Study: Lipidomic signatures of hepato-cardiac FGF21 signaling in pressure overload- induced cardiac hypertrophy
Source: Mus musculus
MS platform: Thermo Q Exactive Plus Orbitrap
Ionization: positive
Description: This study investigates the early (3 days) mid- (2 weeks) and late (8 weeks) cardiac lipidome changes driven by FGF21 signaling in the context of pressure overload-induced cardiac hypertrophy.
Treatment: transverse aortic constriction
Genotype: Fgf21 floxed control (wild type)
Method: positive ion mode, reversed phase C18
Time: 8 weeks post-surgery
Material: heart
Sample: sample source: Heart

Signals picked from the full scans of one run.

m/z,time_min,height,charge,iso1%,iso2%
868.6531,8.31,6.4e5,-,-,-
1062.7598,8.35,4.5e5,-,-,-
776.5611,8.41,8.8e5,-,-,-
216.1497,8.41,4.7e5,-,-,-
162.1117,8.41,4.7e5,-,-,-
223.1554,8.41,3.8e5,-,-,-
692.5234,8.45,7.8e5,-,-,-
738.5450,8.45,6.9e5,-,-,-
183.1574,8.45,4.6e5,-,-,-
307.2127,8.45,4.4e5,-,-,-
862.6327,8.48,8.0e5,-,-,-
814.5354,8.48,7.9e5,-,-,-
832.5845,8.48,7.4e5,-,-,-
162.0915,8.48,4.7e5,-,-,-
238.1075,8.48,4.5e5,-,-,-
208.1528,8.48,4.4e5,-,-,-
294.1813,8.48,4.3e5,-,-,-
244.2020,8.48,4.2e5,-,-,-
207.1130,8.51,6.0e5,-,-,-
300.2069,8.51,5.0e5,-,-,-
245.1941,8.51,4.8e5,-,-,-
161.1156,8.51,4.8e5,-,-,-
275.1866,8.51,4.7e5,-,-,-
185.2014,8.51,4.7e5,-,-,-
208.1698,8.51,4.7e5,-,-,-
187.1232,8.51,4.6e5,-,-,-
262.1995,8.51,4.4e5,-,-,-
178.0865,8.51,4.2e5,-,-,-
293.2446,8.51,4.2e5,-,-,-
285.2366,8.51,4.1e5,-,-,-
293.1971,8.51,4.0e5,-,-,-
293.1859,8.51,3.8e5,-,-,-
170.1370,8.51,3.7e5,-,-,-
183.1212,8.54,5.2e5,-,-,-
275.1755,8.54,4.8e5,-,-,-
155.1545,8.54,4.7e5,-,-,-
280.1656,8.54,4.2e5,-,-,-
239.1584,8.54,3.9e5,-,-,-
218.1542,8.57,5.0e5,-,-,-
171.1130,8.57,4.4e5,-,-,-
185.0769,8.64,9.2e5,-,-,-
1013.7657,8.64,6.3e5,-,-,-
727.5474,8.64,6.0e5,-,-,-
824.5589,8.64,4.9e5,-,-,-
154.1422,8.67,4.7e5,-,-,-
309.2172,8.73,4.8e5,-,-,-
638.6094,8.76,7.1e5,-,-,-
340.3939,8.76,4.6e5,-,-,-
680.4810,8.80,7.7e5,-,-,-
162.1124,8.80,5.2e5,-,-,-
261.2425,8.80,5.2e5,-,-,-
283.2016,8.80,4.0e5,-,-,-
800.7246,8.83,5.6e5,-,-,-
752.5611,8.83,5.4e5,-,-,-
617.4678,8.83,3.9e5,-,-,-
983.8767,8.86,7.0e5,-,-,-
791.5404,8.86,6.7e5,-,-,-
269.1761,8.86,4.9e5,-,-,-
186.1280,8.86,3.9e5,-,-,-
782.5695,8.89,8.2e5,-,-,-
222.1680,8.89,6.9e5,-,-,-
702.6239,8.89,4.4e5,-,-,-
209.1844,8.92,4.8e5,-,-,-
664.6243,8.95,4.7e5,-,-,-
194.1371,8.99,5.6e5,-,-,-
173.1076,8.99,5.3e5,-,-,-
319.2493,8.99,4.8e5,-,-,-
261.2425,9.08,4.4e5,-,-,-
294.1814,9.12,5.7e5,-,-,-
218.1543,9.12,5.0e5,-,-,-
321.2536,9.12,4.5e5,-,-,-
190.1593,9.14,6.3e5,-,-,-
796.6230,9.14,5.5e5,-,-,-
825.6212,9.17,6.1e5,-,-,-
253.2387,9.17,5.6e5,-,-,-
321.2763,9.17,5.5e5,-,-,-
253.2105,9.17,4.1e5,-,-,-
293.2447,9.21,5.0e5,-,-,-
200.1839,9.21,4.9e5,-,-,-
185.2014,9.21,4.8e5,-,-,-
281.2223,9.24,5.2e5,-,-,-
236.1868,9.27,8.7e5,-,-,-
162.1124,9.30,5.6e5,-,-,-
392.2926,9.33,8.6e5,-,-,-
508.2830,9.33,6.6e5,-,-,-
817.7226,9.37,5.9e5,-,-,-
275.1753,9.37,4.3e5,-,-,-
800.7249,9.40,6.3e5,-,-,-
293.1972,9.43,4.9e5,-,-,-
770.6077,9.46,8.2e5,-,-,-
155.1545,9.46,5.2e5,-,-,-
921.6709,9.49,9.5e5,-,-,-
162.1121,9.49,5.8e5,-,-,-
880.6218,9.49,5.2e5,-,-,-
256.1909,9.52,4.9e5,-,-,-
178.1076,9.52,4.1e5,-,-,-
213.1680,9.55,5.1e5,-,-,-
557.3992,9.61,4.9e5,-,-,-
261.2425,9.61,4.6e5,-,-,-
162.1118,9.65,6.6e5,-,-,-
